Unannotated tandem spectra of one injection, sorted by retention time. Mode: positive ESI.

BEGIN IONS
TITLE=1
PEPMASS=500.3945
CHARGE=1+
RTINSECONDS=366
125.0234 225
139.0387 29
167.0340 999
185.0449 130
241.1070 114
259.1168 43
END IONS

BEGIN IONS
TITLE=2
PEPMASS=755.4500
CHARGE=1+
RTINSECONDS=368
112.9519 99
124.9378 420
138.8994 94
156.9639 914
196.9954 243
325.2108 978
361.6765 127
453.2373 513
475.2178 999
END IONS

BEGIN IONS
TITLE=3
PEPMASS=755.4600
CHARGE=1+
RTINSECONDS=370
81.0701 25
124.9377 97
156.9643 194
158.9707 24
162.0290 25
196.9950 44
253.2637 30
325.2112 276
453.2385 123
475.2184 282
593.8610 33
600.5108 55
670.9391 30
755.4600 999
END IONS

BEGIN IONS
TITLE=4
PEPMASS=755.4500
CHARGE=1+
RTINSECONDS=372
81.0702 39
93.9537 21
94.1093 24
124.9375 47
126.0221 28
154.0334 29
156.9635 251
169.1120 23
196.9944 42
271.2724 32
278.9370 27
325.2108 270
453.2380 107
475.2217 290
489.3915 30
500.3094 33
585.6251 27
600.5066 41
755.4612 999
END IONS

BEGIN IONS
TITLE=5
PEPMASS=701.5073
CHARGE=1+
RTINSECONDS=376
431.2532 33
459.3185 119
589.3835 103
701.5082 999
END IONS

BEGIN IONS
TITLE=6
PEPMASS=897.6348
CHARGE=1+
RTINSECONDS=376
79.0442 42
81.9081 51
263.7870 55
296.1647 232
314.1733 197
324.1589 70
332.1850 87
342.1701 322
350.1862 56
360.1820 96
370.1655 218
388.1769 455
389.0789 55
406.1857 999
424.2008 68
462.2482 271
820.5892 64
END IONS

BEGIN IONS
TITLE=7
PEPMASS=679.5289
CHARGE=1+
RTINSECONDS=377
205.1336 83
223.1448 23
233.1287 31
251.1387 36
279.1344 118
297.1430 33
307.1989 36
335.1967 999
335.2645 32
353.2078 103
391.2599 109
397.3225 22
409.2690 63
410.4107 20
465.3324 519
493.4018 37
521.3942 75
595.4701 106
679.5272 125
END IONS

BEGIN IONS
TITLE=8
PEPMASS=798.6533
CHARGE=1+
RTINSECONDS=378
83.0855 21
91.0548 21
94.0651 39
95.0852 26
96.0804 25
121.1013 66
133.1006 22
135.1170 25
262.2528 999
280.2626 77
356.3515 25
588.5699 30
600.5695 202
602.5873 63
618.5842 118
END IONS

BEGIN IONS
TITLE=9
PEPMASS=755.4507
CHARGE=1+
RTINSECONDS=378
124.9376 46
156.9639 211
196.9953 94
208.8145 20
325.2111 316
453.2382 103
475.2197 297
600.5081 30
755.4597 999
END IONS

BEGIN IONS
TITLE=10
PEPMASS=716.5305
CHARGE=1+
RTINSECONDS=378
92.9401 31
136.0264 37
175.0752 80
177.0908 64
185.9060 38
193.0858 196
195.1015 60
203.0710 64
205.0872 61
221.0815 584
223.0969 219
239.0914 183
249.0756 560
267.0863 999
285.0961 891
341.1594 462
380.2251 48
397.2227 71
END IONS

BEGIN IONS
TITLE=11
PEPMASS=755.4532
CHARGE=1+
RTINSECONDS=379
124.9370 21
156.9637 191
196.9950 72
207.8866 21
325.2109 250
341.0272 18
453.2392 145
475.2190 247
496.7163 22
556.5970 19
593.5794 19
600.5054 28
679.3754 20
755.4592 999
END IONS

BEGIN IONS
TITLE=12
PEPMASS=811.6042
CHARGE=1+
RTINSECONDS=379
208.1923 30
242.1541 120
243.1393 42
244.1695 151
270.1491 148
272.1639 190
274.1434 57
276.1587 41
288.1591 323
290.1741 231
298.1433 134
300.1575 38
302.1360 40
316.1542 315
318.1699 46
320.1512 57
334.1667 210
338.1594 188
344.1497 99
362.1601 999
380.1707 960
418.2224 43
436.2334 337
499.2221 35
625.8215 34
644.1102 31
649.0328 36
706.5460 35
END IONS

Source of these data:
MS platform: Q-Exactive
Study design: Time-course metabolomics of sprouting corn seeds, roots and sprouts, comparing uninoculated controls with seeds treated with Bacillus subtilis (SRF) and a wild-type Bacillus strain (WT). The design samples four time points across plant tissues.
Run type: blank
Project: Corn Time Laps II
